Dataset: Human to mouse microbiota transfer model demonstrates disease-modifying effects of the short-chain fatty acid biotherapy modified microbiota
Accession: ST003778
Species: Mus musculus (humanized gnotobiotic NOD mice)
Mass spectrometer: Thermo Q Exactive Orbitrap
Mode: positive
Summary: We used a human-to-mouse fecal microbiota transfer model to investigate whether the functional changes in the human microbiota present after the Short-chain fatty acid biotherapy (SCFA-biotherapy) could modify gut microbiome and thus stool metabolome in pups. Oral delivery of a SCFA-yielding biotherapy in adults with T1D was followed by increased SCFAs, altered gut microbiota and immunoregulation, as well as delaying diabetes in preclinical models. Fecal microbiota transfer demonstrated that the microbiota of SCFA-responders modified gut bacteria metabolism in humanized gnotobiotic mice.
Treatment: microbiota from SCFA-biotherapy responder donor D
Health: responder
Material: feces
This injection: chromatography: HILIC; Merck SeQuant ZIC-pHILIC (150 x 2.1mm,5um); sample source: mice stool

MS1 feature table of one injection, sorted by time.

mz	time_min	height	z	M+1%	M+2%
314.1223	5.99	2.2e6	-	-	-
208.0973	5.99	2.1e6	-	-	-
293.1131	5.99	2.1e6	-	-	-
395.1810	5.99	2.1e6	-	-	-
232.0975	5.99	2.0e6	-	-	-
268.1662	5.99	1.9e6	-	-	-
293.1495	5.99	1.8e6	-	-	-
212.1282	5.99	1.8e6	-	-	-
249.1253	5.99	1.7e6	-	-	-
290.1019	5.99	1.7e6	-	-	-
186.1130	5.99	1.7e6	-	-	-
332.1129	5.99	1.7e6	-	-	-
144.1022	5.99	1.6e6	-	-	-
267.1586	5.99	1.6e6	-	-	-
368.1337	5.99	1.6e6	-	-	-
261.1250	5.99	1.5e6	-	-	-
241.1438	5.99	1.5e6	-	-	-
300.1433	5.99	1.5e6	-	-	-
423.1789	5.99	1.4e6	-	-	-
301.1193	5.99	1.4e6	-	-	-
273.1451	5.99	1.4e6	-	-	-
257.1499	5.99	1.4e6	-	-	-
378.1182	5.99	1.3e6	-	-	-
246.0976	5.99	1.3e6	-	-	-
364.1874	5.99	1.3e6	-	-	-
327.1066	5.99	1.3e6	-	-	-
215.1394	5.99	1.3e6	-	-	-
306.0973	5.99	1.3e6	-	-	-
227.0919	5.99	1.2e6	-	-	-
356.1335	5.99	1.2e6	-	-	-
313.1394	5.99	1.2e6	-	-	-
361.1757	5.99	1.2e6	-	-	-
314.1589	5.99	1.2e6	-	-	-
331.1299	5.99	1.1e6	-	-	-
396.1651	5.99	1.1e6	-	-	-
389.2027	5.99	1.1e6	-	-	-
431.1825	5.99	1.1e6	-	-	-
302.2083	5.99	1.1e6	-	-	-
239.1394	6.00	5.7e6	-	-	-
269.1134	6.00	5.1e6	-	-	-
